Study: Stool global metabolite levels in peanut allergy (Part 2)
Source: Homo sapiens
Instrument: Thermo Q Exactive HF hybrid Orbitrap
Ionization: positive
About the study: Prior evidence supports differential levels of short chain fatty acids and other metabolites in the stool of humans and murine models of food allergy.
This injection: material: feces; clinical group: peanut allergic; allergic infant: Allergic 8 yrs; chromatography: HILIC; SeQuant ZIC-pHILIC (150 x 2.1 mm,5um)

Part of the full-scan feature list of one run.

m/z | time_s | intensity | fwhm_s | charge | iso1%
234.0777 | 1239 | 1.3e5 | 30 | - | -
186.9444 | 1240 | 1.6e5 | 93 | - | -
142.9485 | 1247 | 1.2e5 | 22 | - | -
234.0777 | 1247 | 1.1e5 | 17 | 1 | 13
132.1022 | 1249 | 7.4e5 | 130 | 1 | 3
90.0556 | 1251 | 2.2e5 | 298 | - | -
86.0971 | 1253 | 3.6e5 | 42 | - | -
133.0975 | 1253 | 2.7e5 | 98 | - | -
189.1348 | 1260 | 2.2e5 | 25 | 1 | 5
142.9485 | 1261 | 1.3e5 | 92 | - | -
120.9727 | 1271 | 1.5e5 | 18 | - | -
137.9842 | 1289 | 3.0e5 | 77 | - | -
120.9727 | 1289 | 1.5e5 | 210 | - | -
86.0971 | 1293 | 4.2e5 | 26 | - | -
146.9806 | 1297 | 3.0e5 | 228 | - | -
116.0711 | 1300 | 1.7e5 | 116 | - | -
122.0068 | 1303 | 1.6e5 | 98 | - | -
186.9446 | 1303 | 1.4e5 | 11 | - | -
74.0608 | 1313 | 1.7e5 | 41 | - | -
86.0971 | 1318 | 4.3e5 | 25 | - | -
130.0868 | 1318 | 1.1e5 | 47 | - | -
72.0816 | 1320 | 1.3e5 | 32 | - | -
144.0812 | 1321 | 1.8e5 | 47 | - | -
74.0608 | 1321 | 1.7e5 | 79 | - | -
234.0777 | 1325 | 1.9e5 | 58 | - | -
122.0067 | 1329 | 1.4e5 | 9 | - | -
137.9841 | 1335 | 3.2e5 | 127 | - | -
161.1077 | 1335 | 1.8e5 | 70 | - | -
234.0776 | 1355 | 1.9e5 | 38 | 1 | 6
144.0811 | 1356 | 1.9e5 | 44 | - | -
86.0971 | 1364 | 4.6e5 | 41 | - | -
157.1703 | 1378 | 1.8e5 | 18 | - | -
234.0776 | 1386 | 1.9e5 | 26 | - | -
147.1132 | 1386 | 1.3e5 | 67 | 1 | 4
144.0812 | 1388 | 1.1e5 | 34 | - | -
186.9446 | 1390 | 1.7e5 | 215 | - | -
162.9295 | 1391 | 1.1e5 | 205 | - | -
234.0777 | 1396 | 2.2e5 | 37 | - | -
130.0979 | 1412 | 1.4e5 | 36 | - | -
162.9294 | 1416 | 1.1e5 | 27 | - | -
213.0987 | 1419 | 2.0e5 | 240 | - | -
122.0067 | 1421 | 1.5e5 | 100 | - | -
157.1703 | 1422 | 2.9e5 | 114 | - | -
72.0816 | 1427 | 1.5e5 | 85 | - | -
189.1792 | 1428 | 7.6e5 | 226 | - | -
74.0608 | 1428 | 1.8e5 | 67 | - | -
202.1917 | 1436 | 3.5e5 | 165 | - | -
97.9919 | 1437 | 4.3e5 | 418 | - | -
162.9294 | 1437 | 1.1e5 | 18 | - | -
137.9841 | 1439 | 2.9e5 | 75 | - | -
122.0067 | 1440 | 1.4e5 | 74 | - | -
72.0815 | 1441 | 1.7e5 | 26 | - | -
216.2073 | 1446 | 1.2e5 | 60 | - | -
202.9219 | 1471 | 2.2e5 | 254 | - | -
72.0816 | 1473 | 1.8e5 | 16 | - | -
74.0608 | 1479 | 1.7e5 | 141 | - | -
143.0399 | 1479 | 1.3e5 | 99 | - | -
216.2072 | 1489 | 1.2e5 | 57 | - | -
120.9727 | 1491 | 1.2e5 | 32 | 1 | 12
86.0971 | 1497 | 6.2e5 | 142 | - | -
213.0987 | 1498 | 2.0e5 | 174 | - | -
234.9184 | 1502 | 1.2e5 | 17 | - | -
234.9186 | 1511 | 1.3e5 | 9 | - | -
105.0428 | 1515 | 1.6e5 | 32 | - | -
234.0776 | 1527 | 2.4e5 | 115 | 1 | 5
146.9807 | 1538 | 2.4e5 | 184 | - | -
137.9842 | 1538 | 2.3e5 | 40 | - | -
137.9842 | 1557 | 2.1e5 | 13 | - | -
163.0618 | 1572 | 1.4e5 | 46 | - | -
137.9842 | 1573 | 2.2e5 | 31 | - | -
106.9721 | 1576 | 4.5e5 | 29 | - | -
105.0428 | 1576 | 3.2e5 | 51 | - | -
234.9184 | 1577 | 3.4e5 | 55 | - | -
296.9168 | 1577 | 1.1e5 | 99 | - | -
180.0882 | 1578 | 2.5e5 | 43 | 1 | 6
234.0777 | 1583 | 3.0e5 | 56 | 1 | 5
116.0823 | 1586 | 1.2e5 | 34 | - | -
103.1235 | 1593 | 6.8e5 | 305 | 1 | 2
137.9842 | 1594 | 2.1e5 | 13 | - | -
122.0068 | 1598 | 1.1e5 | 110 | - | -
143.0400 | 1610 | 1.6e5 | 114 | - | -
137.9842 | 1612 | 2.1e5 | 16 | - | -
119.0400 | 1612 | 1.8e5 | 49 | - | -
202.1918 | 1612 | 1.2e5 | 25 | - | -
86.0971 | 1614 | 6.6e5 | 124 | 1 | 2
234.9187 | 1616 | 1.2e5 | 13 | - | -
202.9219 | 1618 | 1.6e5 | 49 | - | -
137.9842 | 1627 | 1.7e5 | 15 | - | -
234.0777 | 1628 | 1.1e5 | 11 | - | -
184.9203 | 1632 | 2.3e5 | 11 | - | -
86.9093 | 1634 | 5.9e5 | 25 | - | -
86.0971 | 1636 | 3.4e5 | 8 | - | -
205.1914 | 1639 | 3.2e5 | 70 | - | -
200.8941 | 1639 | 1.5e5 | 11 | - | -
122.9460 | 1645 | 2.3e5 | 50 | - | -
213.0984 | 1645 | 1.2e5 | 14 | - | -
94.9137 | 1648 | 1.3e5 | 7 | - | -
194.8772 | 1648 | 1.2e5 | 9 | - | -
140.9178 | 1653 | 3.1e5 | 14 | - | -
243.9797 | 1653 | 1.2e5 | 36 | - | -
